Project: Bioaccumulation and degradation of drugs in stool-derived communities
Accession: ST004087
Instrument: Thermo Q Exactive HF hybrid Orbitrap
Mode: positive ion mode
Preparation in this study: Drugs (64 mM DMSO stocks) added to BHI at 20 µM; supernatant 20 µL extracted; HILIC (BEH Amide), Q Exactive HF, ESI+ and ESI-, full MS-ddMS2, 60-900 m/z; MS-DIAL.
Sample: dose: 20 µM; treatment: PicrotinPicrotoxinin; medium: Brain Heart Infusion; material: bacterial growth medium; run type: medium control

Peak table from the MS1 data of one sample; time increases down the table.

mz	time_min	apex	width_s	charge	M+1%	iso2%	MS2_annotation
144.9821	0.34	1.8e8	1	1	4	45
141.9586	0.34	9.6e7	1	1	3	3
114.0915	0.34	1.7e7	1	1	5	-
110.0202	0.34	1.4e7	1	-	-	-
103.9559	0.34	1.4e7	1	-	-	-
97.9691	0.34	1.3e7	2	1	2	-
121.9663	0.34	1.1e7	1	-	-	-
105.9540	0.34	6.0e6	1	-	-	-
139.9633	0.34	5.5e6	2	-	-	-
116.1072	0.34	5.4e6	1	-	-	-
214.0896	0.34	9.7e7	2	1	10	4
287.8889	0.34	2.7e7	2	1	7	8
113.9639	0.34	2.6e7	2	1	2	2
159.9692	0.34	2.2e7	2	1	3	4
305.8994	0.34	1.3e7	2	1	9	12
79.0217	0.34	5.7e6	3	-	-	-
182.9852	0.35	1.2e8	7	1	5	15
328.9155	0.35	2.1e7	3	1	11	12
163.1329	0.35	8.5e6	13	1	10	-
180.9898	0.35	6.8e6	7	-	-	-
186.9810	0.35	6.4e6	6	1	6	15
139.9879	0.35	6.1e6	6	-	-	-
385.2455	0.38	1.5e7	2	1	22	8	C19H37N4S2+
459.2405	0.40	4.7e6	2	1	24	11
431.2091	0.40	5.6e6	2	1	20	10
390.3215	0.41	8.3e6	2	1	22	-
199.1126	0.41	5.5e6	2	-	-	-
432.2383	0.42	5.8e7	2	1	26	-
328.1393	0.42	3.7e7	2	1	15	-
415.2117	0.42	2.5e7	2	1	28	-
137.1074	0.42	1.5e7	2	1	8	-
460.2697	0.42	1.1e7	2	-	-	-
362.2902	0.42	6.9e6	2	-	-	-
110.0203	0.42	3.2e7	1	-	-	-
123.0918	0.42	1.7e7	2	1	7	-	C7H11N2+
211.1441	0.43	1.2e8	2	1	11	1
109.0763	0.43	7.9e7	2	1	6	-	C6H9N2+
141.9587	0.43	3.0e7	3	-	-	-
121.0683	0.43	2.4e7	2	1	5	-	C5H13OS+
352.0955	0.43	1.4e7	2	1	16	-
287.8888	0.43	1.2e7	2	1	7	9
138.9954	0.43	1.1e7	7	1	4	-
102.1280	0.43	1.0e7	4	1	9	-	C6H16N+
461.2946	0.43	9.5e6	2	1	27	-
84.0812	0.43	9.3e6	1	-	-	-
111.0919	0.43	7.9e6	2	1	7	-
154.9903	0.43	6.9e6	7	-	-	-
167.1180	0.43	6.6e6	3	1	9	-
60.0449	0.43	6.4e6	2	-	-	-
180.1019	0.43	6.0e6	2	1	11	-
245.1285	0.44	6.9e7	2	1	15	1
197.1285	0.44	4.4e7	3	1	10	-
328.9155	0.44	2.2e7	3	1	10	13
345.0533	0.44	9.7e6	2	1	18	-
265.0972	0.44	7.5e6	2	1	18	-
305.8994	0.44	5.7e6	3	-	-	-
105.0371	0.44	9.0e6	2	-	-	-
144.0478	0.44	7.2e6	5	1	5	4
229.1006	0.45	2.8e7	2	1	10	4	C10H17N2O2S+
152.0707	0.45	9.6e6	3	1	8	-	C8H10NO2+
156.1020	0.45	8.4e6	3	1	9	-	C8H14NO2+
284.1394	0.45	5.1e6	2	1	18	-
329.0254	0.45	4.8e6	3	1	13	-
165.1024	0.45	1.3e7	2	1	9	-	C9H13N2O+
153.1023	0.45	1.2e7	6	1	7	-	C8H13N2O+
114.0916	0.45	4.7e6	7	-	-	-
338.0798	0.46	6.5e6	6	1	16	-
142.0863	0.47	1.0e7	8	1	8	-
122.0966	0.47	5.1e6	3	1	9	-
86.0968	0.47	4.7e6	15	1	7	-
96.0447	0.47	6.4e6	2	1	5	-
241.1547	0.51	1.2e7	3	1	11	-	C12H21N2O3+
125.0711	0.51	5.1e6	9	-	-	-	C6H9N2O+
202.1438	0.52	8.1e6	2	1	11	-	C10H20NO3+
98.5124	0.52	6.2e6	3	-	-	-
139.0867	0.53	3.4e7	5	1	8	-	C7H11N2O+
110.0203	0.53	1.0e7	6	-	-	-
309.0870	0.53	4.8e6	2	1	21	-
93.0372	0.53	1.6e7	2	1	3	5
79.0216	0.53	1.6e7	1	-	-	-
195.1129	0.53	1.4e7	3	1	9	-	C10H15N2O2+
181.0972	0.53	5.3e6	4	1	9	-
60.0449	0.53	5.0e6	3	-	-	-
86.0604	0.54	2.4e7	2	1	4	-	C4H8NO+
430.2008	0.54	1.4e7	2	1	21	4	C19H32N3O6S+
227.1390	0.54	8.2e6	4	1	12	-	C11H19N2O3+
114.0552	0.54	7.1e6	2	1	6	-
384.2128	0.55	4.8e6	2	1	17	-
100.0760	0.55	9.8e7	4	1	6	-
261.1234	0.55	9.5e6	3	1	18	-	cyclo(tyrosyl-prolyl), C14H16N2O3 [M+H]+
361.0481	0.55	4.9e6	2	1	15	-
219.9726	0.56	5.4e7	3	1	5	4
118.0865	0.56	8.0e6	26	1	6	-
178.9460	0.57	1.6e7	4	-	-	-
157.0352	0.57	3.2e8	1	-	-	-	C4H13O2S2+
287.1965	0.57	5.0e6	3	-	-	-
81.0174	0.58	2.8e8	1	-	-	-
79.0343	0.58	2.9e7	1	-	-	-
79.0182	0.58	2.5e7	4	-	-	-
79.0082	0.58	2.1e7	1	-	-	-
